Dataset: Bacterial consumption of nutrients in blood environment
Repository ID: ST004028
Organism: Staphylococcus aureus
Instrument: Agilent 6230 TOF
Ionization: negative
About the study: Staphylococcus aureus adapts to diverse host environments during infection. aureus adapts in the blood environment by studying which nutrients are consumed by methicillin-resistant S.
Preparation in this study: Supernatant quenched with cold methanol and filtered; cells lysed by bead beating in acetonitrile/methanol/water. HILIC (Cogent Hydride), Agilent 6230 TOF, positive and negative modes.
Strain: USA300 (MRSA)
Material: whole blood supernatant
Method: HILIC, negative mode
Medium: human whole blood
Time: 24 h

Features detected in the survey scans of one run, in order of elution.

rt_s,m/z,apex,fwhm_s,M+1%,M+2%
192,699.120,1.5e4,17,-,-
192,270.922,1.3e4,15,-,-
192,183.025,9.9e3,18,-,-
192,139.012,7.3e3,22,-,-
192,164.004,7.2e3,16,-,-
193,326.032,1.4e4,31,-,-
193,212.019,1.1e4,8,-,-
193,100.003,1.1e4,135,-,-
193,225.016,6.6e3,9,-,-
193,847.694,6.1e3,33,-,-
194,173.045,1.3e4,49,-,-
194,174.948,1.2e4,31,-,-
194,204.985,9.3e3,25,-,-
194,566.157,8.3e3,16,-,-
194,254.976,7.8e3,12,-,-
194,284.044,7.7e3,7,-,-
194,439.920,7.7e3,14,-,-
194,230.005,7.3e3,5,-,-
194,420.130,7.0e3,8,-,-
194,961.012,6.4e3,17,-,-
194,861.711,6.3e3,21,60,-
195,549.166,2.8e4,18,27,-
195,823.552,1.3e4,11,55,-
195,617.152,8.5e3,16,-,-
195,70.946,7.7e3,99,-,-
195,417.937,7.0e3,11,-,-
195,559.877,6.9e3,14,-,-
196,628.176,1.2e4,11,-,-
197,200.096,1.2e4,87,-,-
197,211.963,1.2e4,6,-,-
197,341.943,1.0e4,15,-,-
197,110.993,9.2e3,20,-,-
197,319.924,8.9e3,11,-,-
197,190.024,8.5e3,16,-,-
197,461.901,7.9e3,14,-,-
197,250.057,7.8e3,22,-,-
197,581.859,7.2e3,12,-,-
197,139.009,7.0e3,7,-,-
198,248.043,7.8e3,37,-,-
198,363.929,5.9e3,12,-,-
199,212.016,1.1e4,7,-,-
199,190.027,9.9e3,16,-,-
199,328.184,7.8e3,70,-,-
199,187.007,7.7e3,32,-,-
199,164.007,7.1e3,17,-,-
199,242.091,6.6e3,16,-,-
199,181.959,6.2e3,6,-,-
200,157.009,1.4e4,105,-,-
200,179.052,1.1e4,58,-,-
200,317.029,1.0e4,51,38,-
200,243.963,9.9e3,18,-,-
200,180.838,9.0e3,116,-,-
200,148.026,6.1e3,69,-,-
200,363.110,6.0e3,9,-,-
201,178.841,1.7e4,116,-,-
201,418.081,7.0e3,29,-,-
202,171.056,2.0e4,87,-,-
202,213.955,1.6e4,6,-,-
202,232.939,1.1e4,50,-,-
203,198.000,1.7e4,10,-,-
203,269.129,1.3e4,99,-,-
203,137.891,1.2e4,70,-,-
203,410.156,1.1e4,31,-,-
203,504.207,9.0e3,13,-,-
203,332.855,6.3e3,18,-,-
203,316.017,6.3e3,7,-,-
204,175.039,9.1e3,13,-,-
204,411.149,8.8e3,69,-,-
204,194.033,7.1e3,19,-,-
204,72.993,7.0e3,79,-,-
204,200.010,6.8e3,10,-,-
204,203.963,6.7e3,47,-,-
205,165.020,2.6e4,98,-,-
205,130.956,2.4e4,81,-,-
205,157.977,1.3e4,54,-,-
205,161.042,7.8e3,72,-,-
205,518.225,7.4e3,15,-,-
205,284.041,7.2e3,8,-,-
206,309.992,1.5e4,29,-,-
206,290.012,1.4e4,11,-,-
206,284.967,1.3e4,39,-,-
206,439.236,1.1e4,50,-,-
206,256.037,8.3e3,9,-,-
206,202.092,7.6e3,39,-,-
206,194.030,6.5e3,46,-,-
207,225.022,1.3e4,17,-,-
207,301.069,1.1e4,25,-,-
207,137.961,7.6e3,21,-,-
207,452.807,6.6e3,49,-,-
207,268.903,6.5e3,28,-,-
208,230.008,2.5e4,16,-,-
208,174.976,7.6e3,11,-,-
209,272.921,1.4e4,8,-,-
209,235.091,1.1e4,59,-,-
209,431.126,6.7e3,59,-,-
210,116.953,1.1e4,111,-,-
210,326.037,1.0e4,15,-,-
210,190.023,6.0e3,17,-,-
211,144.032,1.6e4,93,-,-
211,236.090,7.3e3,58,-,-
211,250.056,7.1e3,12,-,-
212,736.457,2.3e4,50,-,-
212,204.979,8.9e3,10,-,-
212,218.960,7.5e3,17,-,-
212,466.260,6.9e3,28,-,-
212,383.140,6.4e3,31,-,-
213,738.456,1.0e4,47,-,-
213,183.028,9.3e3,19,-,-
213,445.131,6.4e3,9,-,-
213,298.088,6.2e3,33,-,-
214,242.047,1.5e4,24,-,-
214,242.089,8.7e3,11,-,-
215,156.924,1.1e4,80,-,-
215,162.975,7.6e3,11,-,-
216,254.920,1.1e4,7,-,-
216,573.494,9.8e3,71,44,-
216,285.936,8.2e3,12,-,-
216,451.127,6.8e3,10,-,-
217,211.966,2.9e4,13,-,-
217,154.926,2.7e4,83,-,-
217,570.134,2.7e4,22,36,-
217,571.496,2.4e4,72,-,-
217,117.018,9.0e3,118,-,-
217,578.381,6.7e3,35,-,-
217,161.002,6.3e3,7,-,-
217,341.197,6.3e3,36,-,-
217,193.019,6.2e3,12,-,-
218,282.974,2.6e4,47,-,-
218,1037.994,1.0e4,19,-,-
218,264.934,1.0e4,21,-,-
219,599.522,2.1e4,63,32,-
219,238.925,2.0e4,10,-,-
219,222.940,1.1e4,24,-,-
219,174.964,9.1e3,5,-,-
219,204.983,9.0e3,7,-,-
219,264.971,7.5e3,20,-,-
220,737.454,2.0e4,49,-,-
220,237.085,1.4e4,9,-,-
220,222.943,1.3e4,15,-,-
220,160.963,1.2e4,8,-,-
220,626.546,1.1e4,54,-,-
220,209.022,9.3e3,13,-,-
220,578.284,6.9e3,15,-,-
220,250.058,6.3e3,16,-,-
220,148.967,6.2e3,12,-,-
221,480.307,1.3e4,14,28,-
221,236.925,1.1e4,11,-,-
221,267.116,9.4e3,51,-,-
221,551.364,8.4e3,83,-,-
221,500.281,8.0e3,12,-,-
221,372.124,6.9e3,13,-,-
222,299.150,6.5e3,28,-,-
222,279.916,6.2e3,12,-,-
223,369.122,6.9e3,13,-,-
224,598.515,3.3e4,62,-,-
224,235.958,3.2e4,51,-,-
224,303.921,2.8e4,57,-,-
224,92.927,1.5e4,99,-,-
224,270.916,1.4e4,27,-,-
224,478.292,1.1e4,12,34,-
224,268.902,8.8e3,30,-,-
224,390.863,7.5e3,10,-,-
224,304.919,6.2e3,11,-,-
225,215.921,1.5e4,62,-,-
225,299.927,9.2e3,67,-,-
225,181.945,6.9e3,25,-,-
226,137.964,6.2e3,27,-,-
227,278.902,2.4e4,78,-,-
227,296.893,2.4e4,63,-,-
227,238.929,2.2e4,21,-,-
227,288.933,1.6e4,14,-,-
227,225.059,1.5e4,11,-,-
227,162.968,8.3e3,12,-,-
227,243.937,8.3e3,35,-,-
227,183.023,7.5e3,8,-,-
227,207.006,7.2e3,5,-,-
227,627.551,7.0e3,54,-,-
227,358.878,6.9e3,18,-,-
227,163.965,6.4e3,56,-,-
228,146.027,2.4e4,30,-,-
228,116.927,1.4e4,106,-,-
228,293.053,1.1e4,7,-,-
228,254.924,1.1e4,8,-,-
228,1021.659,9.9e3,8,-,-
228,362.942,7.9e3,46,-,-
228,243.046,7.8e3,12,-,-
229,476.277,7.7e3,13,-,-
229,296.975,7.3e3,41,-,-
229,209.019,7.1e3,7,-,-
230,336.906,1.7e4,8,-,-
230,240.936,1.5e4,82,-,-
230,236.922,1.5e4,9,-,-
230,320.916,1.5e4,39,-,-
230,301.072,1.2e4,24,-,-
230,204.975,1.0e4,10,-,-
230,374.879,9.9e3,35,-,-
230,572.499,9.7e3,72,-,-
230,452.276,9.2e3,14,-,-
231,372.897,2.7e4,42,22,-
231,238.925,2.4e4,20,-,-
